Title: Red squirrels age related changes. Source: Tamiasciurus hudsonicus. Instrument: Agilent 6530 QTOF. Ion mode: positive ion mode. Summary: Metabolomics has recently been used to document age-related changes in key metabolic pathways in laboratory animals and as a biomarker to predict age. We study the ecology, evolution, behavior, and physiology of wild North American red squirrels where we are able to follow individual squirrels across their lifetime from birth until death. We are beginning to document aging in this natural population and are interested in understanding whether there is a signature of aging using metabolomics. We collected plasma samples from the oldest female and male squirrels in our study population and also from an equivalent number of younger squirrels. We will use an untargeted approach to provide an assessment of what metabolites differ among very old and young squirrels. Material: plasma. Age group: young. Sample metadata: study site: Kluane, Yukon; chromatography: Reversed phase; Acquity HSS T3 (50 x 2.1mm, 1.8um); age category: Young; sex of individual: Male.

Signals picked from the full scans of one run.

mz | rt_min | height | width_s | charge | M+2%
363.101 | 18.30 | 3.7e3 | 4 | - | -
143.996 | 18.30 | 3.4e3 | 5 | - | -
341.120 | 18.30 | 3.1e3 | 5 | - | -
357.205 | 18.31 | 9.9e3 | 6 | 1 | -
237.150 | 18.31 | 7.3e3 | 5 | - | -
215.166 | 18.31 | 3.0e3 | 6 | 1 | -
97.969 | 18.31 | 7.0e3 | 440 | - | -
954.920 | 18.31 | 3.1e3 | 11 | - | -
289.143 | 18.32 | 8.6e3 | 5 | 1 | -
235.136 | 18.32 | 5.8e3 | 6 | 1 | -
155.142 | 18.32 | 4.3e3 | 5 | 1 | -
315.124 | 18.32 | 2.6e3 | 5 | - | -
149.060 | 18.33 | 6.2e3 | 5 | 1 | -
158.998 | 18.34 | 1.3e4 | 444 | - | -
111.117 | 18.34 | 6.4e3 | 5 | 1 | -
199.170 | 18.34 | 5.2e3 | 6 | 1 | -
317.212 | 18.34 | 2.7e3 | 7 | 1 | -
418.264 | 18.36 | 3.7e3 | 6 | 1 | 14
207.137 | 18.36 | 3.6e3 | 5 | - | -
519.328 | 18.37 | 3.3e3 | 5 | - | -
497.349 | 18.38 | 3.1e3 | 5 | - | -
684.165 | 18.42 | 1.4e4 | 5 | 1 | 12
614.182 | 18.42 | 1.3e4 | 5 | 1 | -
651.146 | 18.43 | 8.0e3 | 6 | 1 | 43
674.137 | 18.43 | 8.0e3 | 8 | 1 | 43
140.995 | 18.45 | 2.9e3 | 8 | - | -
351.216 | 18.51 | 4.6e3 | 7 | - | -
273.112 | 18.51 | 4.1e3 | 4 | - | -
140.994 | 18.51 | 2.7e3 | 4 | - | -
569.213 | 18.52 | 5.7e3 | 10 | - | -
560.264 | 18.53 | 9.8e3 | 8 | 1 | -
516.299 | 18.53 | 9.4e3 | 9 | 1 | 15
570.218 | 18.53 | 8.5e3 | 9 | 1 | 36
237.149 | 18.53 | 6.4e3 | 4 | - | -
477.299 | 18.53 | 2.8e3 | 5 | - | -
462.268 | 18.54 | 1.5e4 | 9 | 1 | 12
533.325 | 18.54 | 8.5e3 | 8 | 1 | -
469.186 | 18.54 | 5.2e3 | 4 | 1 | -
277.151 | 18.54 | 2.6e3 | 4 | - | -
335.222 | 18.55 | 6.6e3 | 6 | 1 | -
585.232 | 18.55 | 4.2e3 | 4 | 1 | 17
357.204 | 18.56 | 1.4e4 | 5 | 1 | -
285.104 | 18.56 | 7.9e3 | 5 | 1 | -
254.085 | 18.56 | 5.1e3 | 5 | - | -
317.211 | 18.56 | 3.8e3 | 7 | 1 | -
267.162 | 18.56 | 2.7e3 | 5 | - | -
295.112 | 18.57 | 4.7e3 | 6 | 1 | 55
482.281 | 18.57 | 3.5e3 | 9 | - | -
771.409 | 18.58 | 3.8e3 | 4 | 1 | -
990.454 | 18.58 | 3.2e3 | 4 | 1 | 27
313.093 | 18.59 | 1.4e4 | 5 | 1 | -
261.185 | 18.59 | 1.2e4 | 6 | 1 | -
419.209 | 18.59 | 6.1e3 | 4 | 1 | -
475.169 | 18.59 | 5.4e3 | 5 | 1 | -
461.205 | 18.59 | 5.2e3 | 6 | - | -
818.504 | 18.59 | 4.9e3 | 4 | 1 | -
401.198 | 18.59 | 4.8e3 | 6 | 1 | -
238.090 | 18.60 | 1.7e4 | 4 | 2 | -
851.398 | 18.60 | 9.7e3 | 4 | 1 | 18
285.189 | 18.60 | 9.6e3 | 5 | - | -
491.138 | 18.60 | 5.8e3 | 6 | 1 | -
521.171 | 18.60 | 5.0e3 | 6 | 1 | -
461.264 | 18.60 | 3.2e3 | 5 | - | -
738.425 | 18.60 | 2.8e3 | 4 | 1 | -
446.254 | 18.61 | 4.9e3 | 6 | - | -
418.263 | 18.61 | 3.9e3 | 5 | - | -
227.085 | 18.61 | 3.8e3 | 5 | 2 | -
119.086 | 18.61 | 3.1e3 | 5 | - | -
453.172 | 18.61 | 2.9e3 | 7 | - | -
386.292 | 18.61 | 2.6e3 | 6 | - | -
253.179 | 18.62 | 2.7e3 | 5 | 1 | -
327.215 | 18.67 | 4.5e3 | 5 | 1 | -
199.170 | 18.68 | 8.1e3 | 5 | 1 | -
456.333 | 18.68 | 6.2e3 | 5 | 1 | -
123.004 | 18.68 | 3.1e3 | 325 | - | -
239.163 | 18.69 | 7.6e3 | 5 | 1 | -
140.993 | 18.69 | 2.8e3 | 10 | - | -
181.159 | 18.70 | 4.2e3 | 5 | 1 | -
343.225 | 18.73 | 3.5e3 | 5 | 1 | -
479.326 | 18.76 | 2.8e3 | 5 | - | -
477.300 | 18.77 | 1.8e4 | 5 | 1 | -
155.143 | 18.78 | 1.1e4 | 5 | 1 | -
215.165 | 18.78 | 8.2e3 | 5 | 1 | -
342.265 | 18.81 | 3.3e3 | 4 | - | -
140.994 | 18.81 | 3.1e3 | 27 | - | -
296.221 | 18.83 | 3.7e3 | 6 | - | -
351.216 | 18.86 | 6.0e3 | 7 | - | -
367.237 | 18.87 | 5.0e3 | 4 | 1 | -
357.204 | 18.88 | 6.4e3 | 6 | 1 | -
198.187 | 18.91 | 2.7e3 | 4 | - | -
358.295 | 18.91 | 7.7e3 | 5 | 1 | -
253.177 | 18.91 | 3.3e3 | 6 | 1 | -
128.988 | 18.92 | 7.1e3 | 441 | - | -
335.221 | 18.93 | 7.5e3 | 8 | 1 | -
167.013 | 18.95 | 6.9e3 | 395 | - | -
142.968 | 18.99 | 4.7e3 | 6 | - | -
318.265 | 18.99 | 3.0e3 | 5 | - | -
460.218 | 19.01 | 4.5e3 | 4 | 1 | -
602.352 | 19.01 | 3.1e3 | 6 | 1 | -
309.663 | 19.01 | 3.1e3 | 7 | - | -
265.174 | 19.02 | 4.5e3 | 5 | - | -
186.984 | 19.02 | 3.6e3 | 47 | - | -
95.086 | 19.02 | 3.6e3 | 5 | - | -
151.148 | 19.02 | 2.6e3 | 5 | - | -
135.117 | 19.03 | 1.5e4 | 5 | 1 | -
153.128 | 19.03 | 1.3e4 | 5 | 1 | -
244.228 | 19.03 | 7.2e3 | 5 | 1 | -
311.157 | 19.03 | 5.4e3 | 5 | - | -
144.586 | 19.03 | 4.6e3 | 5 | - | -
121.098 | 19.03 | 4.2e3 | 5 | - | -
477.301 | 19.04 | 1.4e4 | 5 | 1 | -
126.978 | 19.06 | 9.6e3 | 164 | - | -
519.330 | 19.08 | 1.1e4 | 5 | 1 | 8
479.336 | 19.08 | 1.0e4 | 5 | 1 | 8
461.323 | 19.08 | 3.3e3 | 4 | 1 | -
319.195 | 19.09 | 4.9e3 | 4 | - | -
461.328 | 19.09 | 3.3e3 | 4 | 1 | -
317.211 | 19.11 | 3.1e3 | 5 | - | -
265.178 | 19.12 | 4.9e3 | 11 | - | -
328.231 | 19.13 | 1.2e4 | 5 | 1 | -
343.225 | 19.15 | 3.0e3 | 6 | - | -
394.296 | 19.19 | 3.6e3 | 5 | 1 | -
365.274 | 19.21 | 2.7e3 | 6 | - | -
243.136 | 19.21 | 4.3e3 | 7 | - | -
221.153 | 19.22 | 2.7e3 | 16 | - | -
357.204 | 19.23 | 6.2e3 | 5 | 1 | -
367.246 | 19.23 | 3.4e3 | 21 | - | -
277.214 | 19.27 | 2.8e3 | 4 | - | -
223.206 | 19.28 | 1.4e4 | 5 | 1 | -
135.117 | 19.28 | 1.2e4 | 5 | - | -
353.230 | 19.28 | 7.9e3 | 6 | 1 | -
244.227 | 19.28 | 6.6e3 | 5 | - | -
311.154 | 19.28 | 4.9e3 | 5 | - | -
295.225 | 19.28 | 4.6e3 | 6 | 1 | -
144.586 | 19.28 | 4.0e3 | 5 | - | -
121.097 | 19.28 | 3.7e3 | 4 | - | -
313.238 | 19.28 | 3.0e3 | 11 | - | -
95.086 | 19.28 | 2.9e3 | 5 | - | -
151.148 | 19.28 | 2.7e3 | 5 | - | -
209.190 | 19.29 | 1.8e4 | 5 | 1 | -
153.127 | 19.29 | 9.8e3 | 5 | 1 | -
232.110 | 19.29 | 3.9e3 | 5 | - | -
140.990 | 19.29 | 3.2e3 | 7 | - | -
337.234 | 19.30 | 4.3e3 | 24 | - | -
139.967 | 19.30 | 3.0e3 | 140 | - | -
395.205 | 19.30 | 2.8e3 | 5 | - | -
297.216 | 19.31 | 2.7e3 | 5 | - | -
233.190 | 19.35 | 7.4e3 | 5 | 1 | -
241.181 | 19.36 | 3.3e3 | 5 | 1 | -
299.163 | 19.37 | 1.2e4 | 4 | 1 | -
281.174 | 19.37 | 8.4e3 | 5 | 1 | -
294.206 | 19.37 | 2.9e3 | 5 | - | -
304.230 | 19.38 | 5.8e3 | 4 | 1 | -
304.232 | 19.39 | 5.5e3 | 5 | - | -
239.095 | 19.42 | 1.3e4 | 5 | 2 | -
493.153 | 19.42 | 6.1e3 | 5 | 1 | -
403.213 | 19.42 | 5.2e3 | 6 | 1 | -
421.224 | 19.42 | 4.4e3 | 5 | 1 | -
456.261 | 19.43 | 1.6e4 | 5 | 1 | -
523.187 | 19.43 | 6.8e3 | 5 | 1 | 11
313.094 | 19.43 | 4.1e3 | 5 | - | -
477.183 | 19.43 | 2.8e3 | 5 | - | -
400.306 | 19.44 | 1.4e4 | 6 | 1 | 7
263.201 | 19.44 | 1.1e4 | 5 | 1 | -
483.197 | 19.44 | 3.9e3 | 6 | - | -
492.145 | 19.44 | 3.8e3 | 5 | - | -
441.293 | 19.44 | 3.4e3 | 4 | 1 | -
411.179 | 19.46 | 1.0e4 | 5 | 1 | -
437.197 | 19.46 | 2.9e3 | 5 | - | -
273.183 | 19.46 | 4.9e3 | 7 | 1 | -
357.204 | 19.49 | 5.0e3 | 5 | 1 | -
336.227 | 19.49 | 3.1e3 | 14 | - | -
454.278 | 19.51 | 2.9e3 | 10 | 1 | -
309.207 | 19.51 | 7.9e3 | 5 | 1 | -
293.209 | 19.51 | 2.8e3 | 4 | 1 | -
331.189 | 19.52 | 1.1e4 | 5 | 1 | -
235.167 | 19.52 | 4.8e3 | 5 | - | -
265.182 | 19.56 | 2.7e3 | 15 | - | -
512.336 | 19.57 | 1.1e4 | 4 | 1 | 7
420.279 | 19.58 | 3.5e3 | 4 | 1 | -
338.266 | 19.59 | 4.1e3 | 5 | - | -
140.994 | 19.59 | 3.6e3 | 6 | - | -
359.219 | 19.60 | 4.8e3 | 5 | 1 | -
317.210 | 19.60 | 2.6e3 | 4 | 1 | -
295.224 | 19.61 | 2.8e3 | 10 | 1 | -
458.348 | 19.61 | 3.4e3 | 5 | - | -
239.165 | 19.62 | 5.9e3 | 4 | - | -
303.161 | 19.62 | 5.6e3 | 5 | - | -
96.962 | 19.62 | 3.9e3 | 443 | - | -
536.334 | 19.65 | 2.8e3 | 6 | 1 | -
265.178 | 19.66 | 3.3e3 | 9 | - | -
289.180 | 19.66 | 2.7e3 | 6 | - | -
273.187 | 19.67 | 2.8e3 | 9 | - | -
565.305 | 19.69 | 7.1e3 | 5 | 1 | 11
983.679 | 19.69 | 5.1e3 | 4 | 1 | 28
596.364 | 19.69 | 3.1e3 | 6 | - | -
311.221 | 19.70 | 3.9e3 | 6 | - | -
427.320 | 19.70 | 2.8e3 | 5 | 1 | -
140.990 | 19.71 | 3.4e3 | 4 | - | -
293.211 | 19.72 | 3.6e3 | 8 | - | -
404.337 | 19.72 | 2.7e3 | 5 | 1 | -
606.342 | 19.74 | 1.7e4 | 6 | 1 | 14
285.222 | 19.74 | 2.9e3 | 5 | 1 | -
301.217 | 19.75 | 1.2e4 | 5 | 1 | -
333.206 | 19.75 | 3.3e3 | 12 | - | -
396.312 | 19.76 | 8.2e3 | 5 | 1 | -
277.184 | 19.76 | 3.7e3 | 6 | - | -
337.232 | 19.76 | 4.4e3 | 7 | - | -
291.196 | 19.77 | 1.6e4 | 5 | 1 | -
513.320 | 19.77 | 5.0e3 | 5 | 1 | -
479.337 | 19.78 | 5.0e3 | 5 | 1 | -
267.194 | 19.79 | 8.9e3 | 5 | - | -
399.201 | 19.79 | 3.9e3 | 11 | - | -
594.385 | 19.79 | 3.6e3 | 6 | 1 | -
501.319 | 19.79 | 2.9e3 | 5 | - | -
227.201 | 19.80 | 7.5e3 | 4 | 1 | -
315.232 | 19.80 | 4.4e3 | 5 | - | -
435.200 | 19.81 | 1.2e4 | 5 | 1 | 10
237.184 | 19.81 | 4.0e3 | 6 | 1 | -
281.175 | 19.81 | 3.2e3 | 3 | - | -
359.220 | 19.82 | 3.7e3 | 5 | - | -
251.168 | 19.83 | 5.5e3 | 4 | - | -
325.201 | 19.84 | 3.7e3 | 8 | - | -
313.237 | 19.84 | 2.9e3 | 14 | - | -
357.205 | 19.85 | 7.3e3 | 5 | 1 | -
261.147 | 19.86 | 2.9e3 | 5 | - | -
199.170 | 19.86 | 2.8e3 | 6 | - | -
263.163 | 19.86 | 1.1e4 | 5 | 1 | -
181.158 | 19.86 | 2.8e3 | 5 | - | -
606.343 | 19.87 | 1.6e4 | 5 | 1 | 13
241.181 | 19.87 | 3.6e3 | 6 | - | -
332.281 | 19.91 | 7.8e3 | 5 | - | -
258.280 | 19.91 | 3.3e3 | 7 | - | -
291.194 | 19.95 | 4.8e3 | 7 | 1 | -
265.180 | 19.96 | 5.1e3 | 6 | 1 | -
185.153 | 19.96 | 3.1e3 | 7 | - | -
301.180 | 19.97 | 9.8e3 | 5 | 1 | -
296.222 | 19.97 | 8.1e3 | 5 | - | -
389.268 | 19.97 | 3.5e3 | 5 | - | -
311.121 | 19.98 | 3.4e3 | 4 | 1 | -
420.278 | 19.99 | 9.1e3 | 5 | 1 | 11
536.334 | 19.99 | 3.9e3 | 5 | 1 | -
311.126 | 19.99 | 3.1e3 | 6 | 1 | -
327.200 | 20.00 | 2.9e3 | 5 | - | -
558.315 | 20.00 | 2.7e3 | 5 | - | -
371.205 | 20.01 | 1.6e4 | 5 | 1 | -
299.120 | 20.01 | 5.2e3 | 6 | 1 | -
357.206 | 20.01 | 2.6e3 | 5 | - | -
606.333 | 20.02 | 1.2e4 | 6 | 1 | 15
463.342 | 20.02 | 8.7e3 | 5 | - | -
622.303 | 20.02 | 6.9e3 | 6 | 1 | -
252.128 | 20.02 | 4.4e3 | 6 | - | -
519.310 | 20.02 | 3.8e3 | 6 | 1 | -
309.127 | 20.02 | 3.2e3 | 6 | - | -
313.235 | 20.02 | 3.2e3 | 6 | - | -
349.238 | 20.02 | 2.8e3 | 6 | - | -
520.836 | 20.02 | 2.6e3 | 4 | 2 | -
961.696 | 20.03 | 1.6e4 | 3 | 1 | 24
445.331 | 20.03 | 1.0e4 | 5 | 1 | -
339.251 | 20.03 | 6.2e3 | 6 | 1 | -
851.546 | 20.03 | 6.0e3 | 4 | 1 | 25
526.410 | 20.03 | 4.6e3 | 5 | 1 | -
612.291 | 20.03 | 4.4e3 | 6 | 1 | -
512.396 | 20.03 | 3.8e3 | 6 | 1 | -
691.446 | 20.03 | 3.8e3 | 4 | 1 | 18
597.335 | 20.03 | 3.6e3 | 6 | - | -
743.507 | 20.03 | 3.2e3 | 4 | 2 | -
561.295 | 20.03 | 2.8e3 | 6 | 1 | 56
379.247 | 20.03 | 2.7e3 | 5 | - | -
598.324 | 20.03 | 2.7e3 | 6 | 1 | -
331.215 | 20.03 | 2.6e3 | 4 | - | -
624.311 | 20.04 | 3.7e3 | 4 | 1 | 42
268.102 | 20.04 | 2.9e3 | 7 | - | -
309.195 | 20.05 | 2.9e3 | 3 | - | -
338.266 | 20.07 | 2.6e3 | 3 | - | -
372.312 | 20.10 | 1.7e4 | 5 | 1 | -
330.251 | 20.10 | 1.3e4 | 5 | 1 | -
356.280 | 20.10 | 5.3e3 | 5 | 1 | -
168.983 | 20.11 | 3.2e3 | 93 | - | -
544.270 | 20.11 | 2.9e3 | 11 | - | -
261.148 | 20.12 | 3.5e3 | 5 | - | -
522.287 | 20.13 | 9.9e3 | 10 | 1 | 14
267.195 | 20.13 | 4.7e3 | 4 | - | -
227.198 | 20.13 | 2.9e3 | 5 | - | -
293.210 | 20.14 | 4.4e3 | 10 | 1 | -
538.253 | 20.15 | 5.5e3 | 9 | 1 | 13
311.223 | 20.15 | 5.0e3 | 10 | 1 | -
140.994 | 20.18 | 3.4e3 | 30 | - | -
111.044 | 20.20 | 3.4e3 | 4 | - | -
539.354 | 20.20 | 2.9e3 | 3 | - | -
226.039 | 20.21 | 3.0e3 | 4 | - | -
297.143 | 20.21 | 3.0e3 | 6 | 1 | -
354.139 | 20.21 | 2.7e3 | 6 | - | -
249.185 | 20.21 | 1.3e4 | 5 | 1 | -
221.154 | 20.21 | 4.4e3 | 6 | 1 | -
271.170 | 20.21 | 3.5e3 | 4 | - | -
365.139 | 20.22 | 3.9e3 | 5 | - | -
333.205 | 20.23 | 1.0e4 | 5 | 1 | -
241.182 | 20.23 | 6.2e3 | 6 | 1 | -
301.146 | 20.23 | 4.0e3 | 4 | 1 | -
365.230 | 20.24 | 4.4e3 | 12 | 1 | -
295.227 | 20.25 | 7.0e3 | 6 | - | -
277.213 | 20.25 | 3.0e3 | 5 | - | -
263.164 | 20.26 | 1.5e4 | 4 | - | -
140.990 | 20.28 | 3.3e3 | 4 | - | -
267.195 | 20.29 | 5.0e3 | 10 | 1 | -
142.968 | 20.29 | 4.7e3 | 68 | - | -
288.253 | 20.29 | 3.9e3 | 5 | - | -
310.236 | 20.30 | 5.1e3 | 6 | - | -
225.152 | 20.32 | 5.5e3 | 5 | - | -
167.013 | 20.34 | 6.3e3 | 52 | 1 | -
635.378 | 20.35 | 4.8e3 | 5 | 1 | 14
577.375 | 20.35 | 4.7e3 | 4 | 1 | -
307.190 | 20.36 | 5.7e3 | 5 | 1 | -
385.231 | 20.36 | 2.7e3 | 4 | - | -
261.148 | 20.38 | 2.8e3 | 4 | - | -
221.154 | 20.39 | 5.2e3 | 5 | 1 | -
337.236 | 20.41 | 1.3e4 | 10 | 1 | -
409.221 | 20.41 | 1.4e4 | 5 | 1 | -
369.231 | 20.41 | 3.2e3 | 5 | - | -
244.227 | 20.42 | 5.8e3 | 5 | 1 | -
404.266 | 20.42 | 3.0e3 | 6 | 1 | -
266.209 | 20.43 | 6.0e3 | 5 | - | -
295.191 | 20.44 | 1.1e4 | 4 | - | -
269.211 | 20.44 | 3.4e3 | 5 | 1 | -
255.197 | 20.45 | 5.0e3 | 5 | 1 | -
365.231 | 20.45 | 4.0e3 | 9 | - | -
251.200 | 20.45 | 3.4e3 | 5 | 1 | -
291.194 | 20.46 | 6.6e3 | 6 | 1 | -
243.137 | 20.46 | 3.0e3 | 7 | - | -
478.322 | 20.47 | 1.4e4 | 5 | 1 | 8
343.226 | 20.47 | 4.5e3 | 5 | 1 | -
239.665 | 20.47 | 9.0e3 | 5 | 2 | -
317.210 | 20.47 | 3.0e3 | 6 | - | -
423.289 | 20.52 | 3.1e3 | 5 | - | -
499.301 | 20.52 | 2.8e3 | 3 | - | -
200.201 | 20.52 | 8.4e3 | 5 | 1 | -
205.195 | 20.53 | 1.1e4 | 5 | 1 | -
416.265 | 20.53 | 5.0e3 | 5 | 1 | -
319.162 | 20.53 | 4.7e3 | 4 | 1 | -
332.331 | 20.54 | 2.8e3 | 8 | 1 | -
251.164 | 20.55 | 1.4e4 | 4 | 1 | -
229.180 | 20.55 | 4.3e3 | 4 | - | -
140.994 | 20.57 | 3.8e3 | 16 | - | -
422.326 | 20.57 | 3.9e3 | 8 | - | -
355.263 | 20.60 | 6.5e3 | 4 | - | -
560.336 | 20.60 | 3.5e3 | 5 | 1 | -
224.126 | 20.60 | 3.0e3 | 5 | - | -
426.321 | 20.60 | 2.8e3 | 5 | - | -
373.274 | 20.61 | 1.2e4 | 5 | 1 | -
431.278 | 20.61 | 9.2e3 | 5 | - | -
356.265 | 20.61 | 4.8e3 | 5 | - | -
163.076 | 20.63 | 4.4e3 | 9 | - | -
450.132 | 20.66 | 2.6e3 | 4 | - | -
359.221 | 20.67 | 5.9e3 | 5 | 1 | 13
319.227 | 20.68 | 8.2e3 | 4 | 1 | 16
129.982 | 20.69 | 3.1e3 | 224 | - | -
339.247 | 20.69 | 2.9e3 | 4 | - | -
355.227 | 20.70 | 4.7e3 | 3 | - | -
317.211 | 20.71 | 6.6e3 | 5 | - | -
277.188 | 20.71 | 3.8e3 | 3 | - | -
142.963 | 20.72 | 3.5e3 | 5 | - | -
142.984 | 20.72 | 2.6e3 | 5 | - | -
300.290 | 20.73 | 9.7e3 | 5 | 1 | -
289.155 | 20.73 | 8.3e3 | 3 | 1 | -
267.178 | 20.73 | 3.9e3 | 2 | - | -
140.994 | 20.73 | 3.8e3 | 10 | - | -
567.164 | 20.75 | 5.6e3 | 5 | 1 | -
333.208 | 20.77 | 6.2e3 | 9 | - | -
186.983 | 20.77 | 4.3e3 | 75 | - | -
579.293 | 20.81 | 3.8e3 | 3 | 1 | -
57.071 | 20.81 | 3.5e3 | 6 | - | -
241.217 | 20.83 | 3.5e3 | 5 | 1 | -
373.228 | 20.86 | 3.6e3 | 6 | 1 | -
211.110 | 20.87 | 4.4e3 | 5 | - | -
601.293 | 20.87 | 2.6e3 | 4 | 1 | -
313.144 | 20.87 | 1.5e4 | 5 | 1 | -
468.331 | 20.87 | 4.1e3 | 6 | - | -
428.337 | 20.87 | 3.0e3 | 5 | 1 | -
281.246 | 20.88 | 9.2e3 | 3 | - | -
91.055 | 20.88 | 4.5e3 | 4 | 1 | -
468.328 | 20.88 | 3.7e3 | 5 | - | -
299.257 | 20.88 | 2.6e3 | 4 | - | -
385.221 | 20.89 | 1.2e4 | 5 | 1 | 9
413.216 | 20.89 | 3.2e3 | 9 | - | -
198.626 | 20.89 | 2.8e3 | 3 | - | -
447.191 | 20.89 | 2.7e3 | 5 | - | -
386.326 | 20.91 | 3.1e3 | 5 | - | -
291.229 | 20.93 | 4.6e3 | 3 | 1 | -
205.086 | 20.97 | 1.8e4 | 4 | 1 | -
149.023 | 20.97 | 1.3e4 | 4 | 1 | -
579.294 | 20.97 | 8.7e3 | 3 | 1 | 11
447.313 | 20.97 | 9.9e3 | 3 | - | -
469.296 | 20.98 | 5.5e3 | 5 | 1 | -
353.230 | 20.99 | 4.2e3 | 4 | 1 | -
381.261 | 21.00 | 4.5e3 | 11 | - | -
330.336 | 21.00 | 3.4e3 | 5 | 1 | -
265.179 | 21.02 | 9.9e3 | 4 | 1 | -
315.198 | 21.02 | 1.3e4 | 4 | 1 | -
145.955 | 21.02 | 4.7e3 | 153 | - | -
